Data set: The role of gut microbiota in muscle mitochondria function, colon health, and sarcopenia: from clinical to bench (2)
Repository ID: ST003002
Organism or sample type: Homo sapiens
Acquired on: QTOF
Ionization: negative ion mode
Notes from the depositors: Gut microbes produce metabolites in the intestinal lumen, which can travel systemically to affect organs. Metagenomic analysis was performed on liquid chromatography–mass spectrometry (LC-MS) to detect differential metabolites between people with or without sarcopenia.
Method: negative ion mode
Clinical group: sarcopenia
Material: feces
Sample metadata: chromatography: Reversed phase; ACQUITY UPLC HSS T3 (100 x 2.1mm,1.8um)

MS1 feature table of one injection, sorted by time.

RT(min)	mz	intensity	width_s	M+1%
4.22	463.981	1.0e3	3	-
4.22	271.134	9.5e2	3	-
4.22	359.207	5.8e2	11	-
4.22	426.008	5.8e2	3	-
4.22	387.146	5.3e2	7	-
4.22	397.128	4.9e2	4	-
4.22	187.860	4.0e2	18	-
4.22	440.218	3.2e2	3	-
4.22	428.006	3.2e2	2	-
4.23	561.149	1.6e3	3	34
4.23	650.038	1.2e3	3	35
4.23	507.164	1.2e3	3	32
4.23	461.984	1.2e3	3	-
4.23	623.142	1.1e3	3	48
4.23	686.014	8.9e2	3	-
4.23	614.062	8.6e2	3	-
4.23	489.153	7.9e2	3	-
4.23	385.129	4.4e2	3	-
4.23	584.139	3.3e2	3	-
4.23	690.012	3.2e2	2	-
4.24	559.136	1.2e3	4	32
4.24	688.013	8.0e2	3	-
4.24	521.144	6.3e2	4	-
4.24	445.153	4.1e2	2	-
4.24	383.182	3.7e2	2	-
4.24	113.097	3.5e2	5	-
4.24	639.169	3.3e2	2	-
4.24	363.179	3.3e2	2	-
4.24	392.098	1.2e3	4	-
4.24	137.025	4.5e2	4	-
4.24	491.135	3.4e2	3	-
4.24	197.903	3.0e2	9	-
4.25	329.102	1.0e3	4	-
4.25	269.103	8.3e2	3	-
4.25	287.149	6.8e2	6	-
4.25	169.087	4.3e2	3	-
4.26	209.082	1.8e3	3	-
4.26	691.237	5.3e2	8	-
4.26	408.068	4.5e2	2	-
4.26	533.252	4.4e2	3	-
4.26	345.098	4.0e2	5	-
4.26	113.989	3.1e2	4	-
4.27	649.285	1.0e3	3	32
4.27	229.144	6.2e2	4	-
4.27	207.067	6.2e2	2	-
4.27	887.308	4.7e2	3	-
4.27	533.311	4.3e2	3	-
4.28	439.987	1.5e3	3	24
4.28	413.090	1.3e3	3	-
4.28	631.253	1.3e3	2	37
4.28	406.069	1.1e3	3	-
4.28	400.100	9.8e2	3	-
4.28	707.233	9.0e2	4	51
4.28	149.009	8.3e2	3	-
4.28	285.112	7.7e2	3	-
4.28	429.116	7.3e2	3	-
4.28	337.106	6.5e2	2	-
4.28	353.096	6.1e2	3	-
4.28	259.049	5.7e2	3	-
4.28	273.134	5.4e2	2	-
4.28	59.015	5.1e2	32	-
4.28	373.082	4.3e2	3	-
4.28	166.041	4.1e2	2	-
4.28	360.108	4.0e2	3	-
4.29	329.067	9.5e2	5	-
4.29	289.905	7.7e2	4	-
4.29	385.168	7.4e2	4	-
4.29	479.958	7.2e2	3	-
4.29	291.902	6.5e2	3	-
4.29	435.072	5.6e2	2	-
4.29	423.168	5.0e2	44	-
4.29	458.030	3.7e2	2	-
4.29	416.066	3.6e2	2	-
4.30	407.207	6.5e2	4	-
4.30	300.087	6.4e2	3	-
4.30	109.030	5.1e2	3	-
4.31	635.306	1.5e3	4	39
4.31	243.066	1.1e3	4	-
4.31	237.124	7.3e2	2	-
4.31	244.109	5.0e2	2	-
4.32	177.019	5.1e2	3	-
4.32	192.958	4.8e2	17	-
4.32	363.180	4.3e2	2	-
4.33	1039.612	6.7e2	3	48
4.33	120.075	6.5e2	2	-
4.33	141.017	4.4e2	46	-
4.33	127.871	2.8e2	4	-
4.34	157.087	1.6e3	36	-
4.34	483.190	1.1e3	7	31
4.34	295.154	1.0e3	3	-
4.34	164.066	7.7e2	3	-
4.34	722.374	6.1e2	5	-
4.34	633.290	3.3e2	7	-
4.34	241.107	4.5e2	3	-
4.34	113.098	3.4e2	4	-
4.34	203.832	3.4e2	5	-
4.35	243.030	8.0e2	7	-
4.35	448.207	5.1e2	8	-
4.35	195.933	4.0e2	16	-
4.35	154.087	3.9e2	2	-
4.35	122.894	3.8e2	17	-
4.35	343.141	3.2e2	2	-
4.35	397.196	3.2e2	3	-
4.36	469.210	1.8e3	5	22
4.36	222.952	5.0e2	36	-
4.36	317.150	4.3e2	28	-
4.36	317.067	3.3e2	2	-
4.37	210.113	1.2e3	3	-
4.37	85.030	6.6e2	2	-
4.37	209.949	6.5e2	18	-
4.37	469.171	4.8e2	6	-
4.37	431.209	3.6e2	3	-
4.38	335.160	1.4e3	3	-
4.38	466.291	9.3e2	11	-
4.38	259.145	6.7e2	3	-
4.38	303.134	6.2e2	5	-
4.38	425.948	4.8e2	2	-
4.38	427.945	4.3e2	2	-
4.38	231.052	4.2e2	7	-
4.39	477.154	9.8e2	4	-
4.39	198.067	8.3e2	4	-
4.39	593.131	7.2e2	3	-
4.39	459.143	6.9e2	3	-
4.39	355.118	6.6e2	4	-
4.39	620.027	6.3e2	3	-
4.39	527.109	5.3e2	4	-
4.39	285.134	5.3e2	3	-
4.39	327.108	3.6e2	3	-
4.39	389.973	3.5e2	2	-
4.39	232.059	3.5e2	11	-
4.39	656.003	3.5e2	2	-
4.39	137.024	3.3e2	3	-
4.39	556.144	1.9e3	4	27
4.39	554.129	1.5e3	3	-
4.39	345.097	7.2e2	4	-
4.39	231.160	5.3e2	2	-
4.39	475.138	4.9e2	12	-
4.39	529.123	4.3e2	4	-
4.40	150.002	1.3e3	3	-
4.40	499.174	1.1e3	7	31
4.40	227.128	7.7e2	4	-
4.40	463.139	5.3e2	4	-
4.40	194.996	5.1e2	15	-
4.40	425.183	4.9e2	14	-
4.40	441.828	4.6e2	3	-
4.40	491.135	4.6e2	5	-
4.40	605.296	4.5e2	3	-
4.40	406.206	4.5e2	9	-
4.40	747.253	4.4e2	2	-
4.40	515.168	4.2e2	8	-
4.40	461.122	3.5e2	2	-
4.40	232.984	3.1e2	2	-
4.41	169.087	1.6e3	3	-
4.41	343.212	1.5e3	3	-
4.41	313.958	1.3e3	4	-
4.41	288.040	1.2e3	3	-
4.41	467.194	7.5e2	5	-
4.41	439.831	5.4e2	3	-
4.41	291.126	5.2e2	5	-
4.41	307.046	4.7e2	2	-
4.41	370.003	4.6e2	3	-
4.41	323.012	4.1e2	3	-
4.41	510.185	3.9e2	3	-
4.41	361.221	3.7e2	6	-
4.42	311.962	2.0e3	4	-
4.42	347.938	1.8e3	3	-
4.42	349.935	1.7e3	4	-
4.42	143.108	9.2e2	3	-
4.42	272.071	7.2e2	3	-
4.42	803.219	6.8e2	3	-
4.42	351.933	6.0e2	3	-
4.42	413.150	5.6e2	2	-
4.42	273.170	4.9e2	6	-
4.42	397.180	4.5e2	2	-
4.42	285.170	3.4e2	3	-
4.43	429.121	1.4e3	5	30
4.43	295.154	1.2e3	3	-
4.43	741.229	1.1e3	4	46
4.43	503.190	9.2e2	4	-
4.43	129.092	8.5e2	3	-
4.43	199.098	7.8e2	3	-
4.43	766.232	5.8e2	5	-
4.43	267.090	4.9e2	7	-
4.43	687.242	3.9e2	2	-
4.43	519.258	2.8e2	2	-
4.43	514.893	2.7e2	8	-
4.44	525.279	4.2e2	2	-
4.44	333.136	3.2e2	4	-
4.44	373.153	1.9e3	3	-
4.44	136.077	1.3e3	3	-
4.44	493.992	1.0e3	3	-
4.44	491.995	8.5e2	4	-
4.44	667.284	7.4e2	2	-
4.44	669.336	6.5e2	2	-
4.44	257.166	6.2e2	7	-
4.44	661.263	6.0e2	2	-
4.44	498.017	5.5e2	2	-
4.44	468.249	5.5e2	5	-
4.44	701.222	4.4e2	4	-
4.44	504.225	4.1e2	4	-
4.44	259.118	3.4e2	2	-
4.44	422.154	3.3e2	3	-
4.44	495.991	3.1e2	2	-
4.44	289.192	3.0e2	3	-
4.44	521.207	2.7e2	4	-
4.45	376.140	1.8e3	5	25
4.45	482.286	1.3e3	5	29
4.45	375.148	8.1e2	2	-
4.45	427.069	8.1e2	3	-
4.45	365.079	7.1e2	4	-
4.45	345.135	7.0e2	3	-
4.45	351.085	6.4e2	2	-
4.45	456.018	6.0e2	4	-
4.45	500.014	5.4e2	2	-
4.45	445.148	4.8e2	2	-
4.45	458.016	3.7e2	3	-
4.45	414.081	3.6e2	2	-
4.45	449.191	3.1e2	4	-
4.46	414.187	1.3e3	5	-
4.46	387.167	9.3e2	6	-
4.46	359.077	8.2e2	4	-
4.46	279.123	4.6e2	2	-
4.46	275.176	3.7e2	3	-
4.46	357.060	3.5e2	3	-
4.46	545.280	3.4e2	3	-
4.47	351.191	1.4e3	6	26
4.47	153.092	4.8e2	3	-
4.48	444.186	1.4e3	3	31
4.48	313.071	8.9e2	4	-
4.48	417.168	7.2e2	3	-
4.48	479.157	6.5e2	2	-
4.48	353.170	5.5e2	6	-
4.48	299.019	3.2e2	5	-
4.48	419.166	2.7e2	2	-
4.49	229.108	1.5e3	3	-
4.49	379.186	6.6e2	6	-
4.49	220.114	6.3e2	3	-
4.49	203.129	6.1e2	2	-
4.49	185.118	5.7e2	4	-
4.49	415.189	4.9e2	6	-
4.49	472.986	4.8e2	5	-
4.49	141.017	4.4e2	7	-
4.49	269.045	3.8e2	3	-
4.49	212.129	1.0e3	6	-
4.49	380.135	9.2e2	3	-
4.49	385.144	5.2e2	3	-
4.49	763.327	4.8e2	2	-
4.49	353.121	4.3e2	3	-
4.49	160.106	4.3e2	13	-
4.49	125.874	2.8e2	6	-
4.50	121.029	1.8e3	4	-
4.50	241.144	1.4e3	3	-
4.50	389.254	1.0e3	3	-
4.50	231.124	7.7e2	4	-
4.50	672.323	2.8e2	4	-
4.51	184.098	6.5e2	5	-
4.51	197.118	4.9e2	3	-
4.51	474.982	4.1e2	5	-
4.51	319.122	4.0e2	4	-
4.51	281.248	2.9e2	5	-
4.51	483.188	2.9e2	5	-
4.52	501.190	7.1e2	6	-
4.52	445.152	5.4e2	5	-
4.52	530.252	5.2e2	9	-
4.52	192.958	5.0e2	9	-
4.52	481.174	4.7e2	4	-
4.52	489.137	4.1e2	3	-
4.52	238.108	3.4e2	2	-
4.52	331.118	3.3e2	4	-
4.52	87.046	3.0e2	5	-
4.52	491.146	2.8e2	2	-
4.53	379.139	1.9e3	3	-
4.53	136.077	1.2e3	3	-
4.53	375.145	9.0e2	5	-
4.53	345.146	8.9e2	3	-
4.53	413.163	8.7e2	3	-
4.53	400.171	7.7e2	3	-
4.53	498.016	4.4e2	2	-
4.53	159.070	3.0e2	8	-
4.53	1036.991	2.9e2	10	-
4.53	217.850	2.8e2	5	-
4.54	705.253	1.9e3	4	43
4.54	371.043	9.5e2	4	-
4.54	243.030	6.7e2	5	-
4.54	201.834	4.7e2	12	-
4.54	523.222	4.4e2	7	-
4.54	283.967	3.2e2	6	-
4.54	201.802	5.6e2	14	-
4.54	389.195	4.4e2	2	-
4.54	741.229	3.7e2	2	-
4.54	429.194	3.4e2	2	-
4.54	333.139	3.1e2	7	-
4.54	187.860	3.1e2	3	-
4.55	523.159	1.9e3	4	32
4.55	235.101	3.3e2	2	-
4.55	224.826	3.3e2	12	-
4.56	325.071	6.8e2	4	-
4.56	603.318	3.2e2	4	-
4.56	195.933	2.9e2	6	-
4.57	389.123	1.2e3	3	-
4.57	203.035	5.6e2	3	-
4.57	249.112	5.0e2	3	-
4.57	720.358	4.6e2	5	-
4.57	494.287	4.5e2	2	-
4.57	363.063	3.9e2	3	-
4.58	537.175	7.1e2	3	-
4.58	255.066	6.1e2	5	-
4.58	383.153	6.0e2	3	-
4.58	265.110	3.9e2	3	-
4.58	201.113	3.7e2	11	-
4.59	363.192	1.3e3	3	-
4.59	349.176	1.3e3	6	-
4.59	629.167	1.2e3	4	33
4.59	693.172	6.5e2	3	-
4.59	543.262	5.8e2	4	-
4.59	259.181	1.2e3	6	-
4.59	385.175	8.2e2	7	-
4.59	166.087	4.6e2	5	-
4.59	418.002	2.8e2	3	-
4.60	271.191	1.4e3	3	-
4.60	369.064	7.7e2	3	-
4.60	445.189	7.0e2	4	-
4.60	356.135	6.3e2	5	-
4.60	254.994	4.6e2	4	-
4.60	241.107	4.3e2	7	-
4.60	691.157	2.8e2	2	-
4.61	220.023	1.4e3	3	-
4.61	295.886	1.0e3	4	-
4.61	297.883	8.9e2	4	-
4.61	296.008	7.8e2	4	-
4.61	372.040	7.1e2	3	-
4.61	445.095	5.5e2	2	-
4.61	193.004	5.4e2	3	-
4.61	415.136	4.9e2	2	-
4.61	482.023	3.8e2	3	-
4.61	298.982	3.7e2	3	-
4.61	419.148	3.6e2	5	-
4.61	478.134	3.5e2	2	-
4.62	217.048	1.1e3	4	-
4.62	380.145	9.8e2	4	-
4.62	293.034	8.6e2	5	-
4.62	179.071	7.0e2	3	-
4.62	505.974	5.2e2	2	-
4.62	507.972	5.1e2	2	-
4.62	572.175	4.7e2	2	-
4.62	353.127	4.3e2	2	-
4.62	277.920	4.0e2	4	-
4.62	955.968	3.6e2	33	-
4.62	257.139	3.5e2	3	-
4.62	215.129	2.9e2	5	-
4.63	339.180	1.9e3	3	-
4.63	200.129	5.6e2	2	-
4.64	401.172	1.5e3	3	-
4.64	402.176	6.7e2	3	-
4.64	403.173	6.4e2	3	-
4.64	337.170	4.6e2	3	-
4.64	529.285	3.9e2	6	-
4.64	400.166	3.8e2	5	-
4.64	463.164	3.5e2	2	-
4.64	203.832	3.3e2	9	-
4.64	484.019	3.1e2	4	-
4.64	412.172	4.8e2	5	-
4.65	654.171	4.6e2	7	-
4.65	367.185	3.9e2	2	-
4.65	387.175	3.3e2	3	-
4.65	1036.992	3.2e2	3	-
4.66	655.251	1.2e3	3	-
4.66	188.071	1.2e3	3	-
4.66	635.269	9.5e2	3	42
4.66	717.242	9.1e2	3	-
4.66	359.164	8.1e2	3	-
4.66	671.237	5.0e2	2	-
4.66	657.249	4.7e2	3	-
4.66	301.119	4.5e2	4	-
4.66	618.255	4.3e2	3	-
4.66	587.247	3.3e2	2	-
4.67	682.270	1.4e3	4	43
4.67	194.928	5.3e2	2	-
4.67	232.061	5.2e2	2	-
4.67	360.072	5.2e2	3	-
4.67	393.893	4.3e2	29	-
4.67	101.060	3.5e2	4	-
4.67	571.250	3.2e2	7	-
4.67	134.894	2.8e2	7	-
4.67	493.149	2.7e2	3	-
4.68	297.076	9.7e2	2	-
4.68	344.113	7.3e2	3	-
4.68	675.241	6.4e2	3	-
4.68	257.131	4.6e2	2	-
4.68	342.098	4.3e2	2	-
4.68	249.978	3.7e2	4	-
4.68	621.326	2.7e2	3	-
4.68	605.297	6.2e2	3	-
4.68	365.117	3.8e2	4	-
4.68	285.133	3.7e2	2	-
4.68	267.072	3.6e2	2	-
4.68	281.247	3.0e2	3	-
4.68	99.925	2.9e2	3	-
4.69	678.309	1.2e3	9	-
4.69	329.139	1.1e3	3	-
